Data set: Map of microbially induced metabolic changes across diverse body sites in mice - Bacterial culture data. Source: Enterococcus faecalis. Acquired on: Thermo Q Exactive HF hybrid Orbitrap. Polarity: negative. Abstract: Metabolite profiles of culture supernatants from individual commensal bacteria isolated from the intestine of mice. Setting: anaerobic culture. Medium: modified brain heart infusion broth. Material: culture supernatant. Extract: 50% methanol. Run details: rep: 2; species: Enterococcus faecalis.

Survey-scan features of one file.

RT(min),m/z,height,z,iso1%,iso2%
6.05,182.896,2.6e4,-,-,-
6.05,387.285,1.4e4,-,-,-
6.06,453.233,7.8e4,-,-,-
6.06,112.963,1.9e4,-,-,-
6.06,259.056,1.3e4,-,-,-
6.08,144.943,6.8e4,-,-,-
6.08,314.207,5.9e4,1,18,-
6.08,206.996,1.1e4,-,-,-
6.08,453.197,1.1e4,-,-,-
6.09,235.925,6.2e4,-,-,-
6.09,150.055,3.1e4,-,-,-
6.09,360.195,2.5e4,1,23,-
6.10,340.222,7.9e4,1,21,-
6.10,191.931,4.7e4,-,-,-
6.10,311.100,4.2e4,1,16,-
6.10,327.063,3.3e4,-,-,-
6.10,363.113,2.7e4,-,-,-
6.10,339.152,2.1e4,-,-,-
6.10,253.082,2.0e4,-,-,-
6.10,454.237,2.0e4,-,-,-
6.10,396.212,1.6e4,-,-,-
6.10,379.087,1.3e4,-,-,-
6.10,395.050,1.2e4,-,-,-
6.11,306.093,2.4e4,-,-,-
6.11,192.932,1.9e4,-,-,-
6.11,299.097,1.7e4,-,-,-
6.13,258.097,1.8e4,-,-,-
6.14,414.064,3.5e4,-,-,-
6.14,302.150,2.0e4,-,-,-
6.14,118.930,1.4e4,-,-,-
6.15,188.932,1.0e5,-,-,-
6.15,229.045,4.2e4,-,-,-
6.15,172.985,3.6e4,-,-,-
6.15,242.077,2.3e4,-,-,-
6.15,274.889,2.2e4,-,-,-
6.15,571.273,1.3e4,1,50,-
6.15,251.027,1.1e4,-,-,-
6.16,163.060,3.4e4,-,-,-
6.16,228.062,1.7e4,-,-,-
6.17,247.111,1.4e4,-,-,-
6.17,396.187,1.1e4,-,-,-
6.19,306.156,7.5e4,1,14,-
6.19,352.161,1.4e4,-,-,-
6.20,283.126,4.5e4,-,-,-
6.20,123.911,1.9e4,-,-,-
6.21,113.008,6.4e4,-,-,-
6.22,84.990,9.6e4,-,-,-
6.22,261.126,7.5e4,1,13,-
6.22,113.008,7.3e4,-,-,-
6.22,342.875,5.8e4,1,6,9
6.22,151.996,3.1e4,-,-,-
6.22,273.071,2.6e4,-,-,-
6.22,329.114,1.9e4,-,-,-
6.22,431.100,1.2e4,-,-,-
6.22,426.836,1.2e4,-,-,-
6.23,112.963,7.3e4,-,-,-
6.23,283.119,3.3e4,1,15,-
6.23,267.091,2.1e4,-,-,-
6.23,358.179,1.6e4,-,-,-
6.24,112.963,1.1e5,-,-,-
6.24,634.322,4.0e4,1,50,-
6.24,420.072,2.3e4,-,-,-
6.26,113.007,1.1e5,-,-,-
6.26,293.149,1.8e4,-,-,-
6.27,129.975,3.2e4,-,-,-
6.27,112.976,1.9e4,-,-,-
6.28,121.913,9.6e4,-,-,-
6.28,112.963,5.3e4,-,-,-
6.28,453.197,3.7e4,1,28,-
6.28,249.804,1.8e4,-,-,-
6.28,98.906,1.3e4,-,-,-
6.28,475.179,1.3e4,-,-,-
6.29,263.139,2.6e4,-,-,-
6.29,112.974,2.3e4,-,-,-
6.29,702.309,1.3e4,-,-,-
6.30,123.911,3.8e4,-,-,-
6.30,112.975,2.5e4,-,-,-
6.30,256.919,2.0e4,-,-,-
6.30,190.842,1.3e4,-,-,-
6.31,112.977,3.2e4,-,-,-
6.31,112.993,2.8e4,-,-,-
6.31,580.908,1.5e4,-,-,-
6.31,423.944,1.5e4,-,-,-
6.31,165.902,1.3e4,-,-,-
6.31,399.090,1.1e4,-,-,-
6.32,356.005,3.9e4,-,-,-
6.32,182.873,3.6e4,-,-,-
6.32,734.825,1.2e4,-,-,-
6.33,84.990,9.8e4,-,-,-
6.33,249.033,2.0e4,-,-,-
6.33,146.908,1.9e4,-,-,-
6.33,316.165,1.5e4,-,-,-
6.33,317.052,1.2e4,-,-,-
6.34,605.872,3.5e4,-,-,-
6.34,666.838,3.1e4,-,-,-
6.34,235.119,2.6e4,-,-,-
6.34,512.920,2.1e4,-,-,-
6.34,181.017,1.7e4,-,-,-
6.34,344.217,1.2e4,-,-,-
6.34,112.665,1.1e4,-,-,-
6.35,292.985,9.2e4,1,7,-
6.35,102.948,8.7e4,-,-,-
6.35,530.863,8.5e4,-,-,-
6.35,428.959,4.3e4,-,-,-
6.35,420.072,3.5e4,-,-,-
6.35,422.936,3.2e4,-,-,-
6.35,392.894,3.1e4,-,-,-
6.35,496.947,3.1e4,-,-,-
6.35,355.957,3.0e4,-,-,-
6.35,534.064,2.5e4,-,-,-
6.35,394.194,2.3e4,-,-,-
6.35,423.944,2.1e4,-,-,-
6.35,602.052,1.8e4,-,-,-
6.35,491.931,1.6e4,-,-,-
6.35,648.895,1.4e4,-,-,-
6.35,624.034,1.2e4,-,-,-
6.36,620.843,1.2e5,-,-,-
6.36,546.837,3.8e4,-,-,-
6.36,488.059,2.9e4,-,-,-
6.36,732.856,2.5e4,-,-,-
6.36,331.001,2.2e4,-,-,-
6.36,564.934,2.0e4,-,-,-
6.36,690.876,1.7e4,-,-,-
6.36,234.100,1.4e4,-,-,-
6.37,740.843,9.9e4,1,13,9
6.37,279.108,7.8e4,1,15,-
6.37,688.830,7.6e4,-,-,-
6.37,557.257,6.8e4,1,30,-
6.37,224.998,6.1e4,-,-,-
6.37,598.850,5.2e4,-,-,-
6.37,287.970,3.0e4,-,-,-
6.37,486.866,2.7e4,-,-,-
6.37,698.863,2.4e4,-,-,-
6.37,556.046,2.4e4,-,-,-
6.37,606.867,2.3e4,-,-,-
6.37,622.841,2.0e4,-,-,-
6.37,376.946,2.0e4,-,-,-
6.37,444.933,2.0e4,-,-,-
6.37,706.850,1.7e4,-,-,-
6.37,424.935,1.6e4,-,-,-
6.37,398.884,1.4e4,-,-,-
6.37,690.828,1.3e4,-,-,-
6.37,328.906,1.1e4,-,-,-
6.38,360.972,6.6e4,-,-,-
6.38,113.989,3.0e4,-,-,-
6.38,625.244,2.7e4,1,29,-
6.38,682.811,2.1e4,-,-,-
6.38,367.905,2.0e4,-,-,-
6.38,324.906,2.0e4,-,-,-
6.38,259.918,1.4e4,-,-,-
6.39,112.975,3.0e4,-,-,-
6.40,249.032,2.9e4,-,-,-
6.40,123.911,2.0e4,-,-,-
6.40,714.836,1.3e4,-,-,-
6.40,638.862,1.1e4,-,-,-
6.41,689.833,1.1e4,-,-,-
6.41,108.006,1.1e4,-,-,-
6.42,112.975,2.7e4,-,-,-
6.43,112.993,2.7e4,-,-,-
6.43,248.887,2.0e4,-,-,-
6.43,664.869,1.9e4,-,-,-
6.45,464.876,1.5e4,-,-,-
6.45,621.846,1.4e4,-,-,-
6.45,606.873,1.3e4,-,-,-
6.45,542.244,1.2e4,-,-,-
6.45,229.118,1.2e4,-,-,-
6.46,84.990,8.2e4,-,-,-
6.46,159.869,4.2e4,-,-,-
6.46,112.995,3.3e4,-,-,-
6.46,123.911,3.1e4,-,-,-
6.46,437.275,1.4e4,1,34,-
6.46,632.921,1.4e4,-,-,-
6.47,568.829,3.0e4,-,-,-
6.47,614.824,3.0e4,-,-,-
6.47,219.983,1.3e4,-,-,-
6.48,113.008,1.0e5,-,-,-
6.48,192.928,4.6e4,-,-,-
6.48,636.817,2.6e4,-,-,-
6.48,306.156,2.6e4,-,-,-
6.48,402.911,2.1e4,-,-,-
6.48,470.898,2.0e4,-,-,-
6.48,179.879,1.7e4,-,-,-
6.48,352.161,1.3e4,-,-,-
6.48,148.043,1.1e4,-,-,-
6.49,102.948,8.8e4,-,-,-
6.49,112.975,2.5e4,-,-,-
6.50,94.980,4.5e4,-,-,-
6.50,112.977,2.9e4,-,-,-
6.50,162.967,1.6e4,-,-,-
6.50,152.977,1.5e4,-,-,-
6.51,266.931,6.2e4,-,-,-
6.51,112.995,2.4e4,-,-,-
6.51,704.804,2.1e4,-,-,-
6.52,478.850,4.8e4,-,-,-
6.52,299.918,2.9e4,-,-,-
6.52,368.178,2.4e4,1,12,-
6.52,198.944,1.8e4,-,-,-
6.52,308.959,1.8e4,-,-,-
6.52,485.872,1.5e4,-,-,-
6.53,410.863,1.0e5,-,-,-
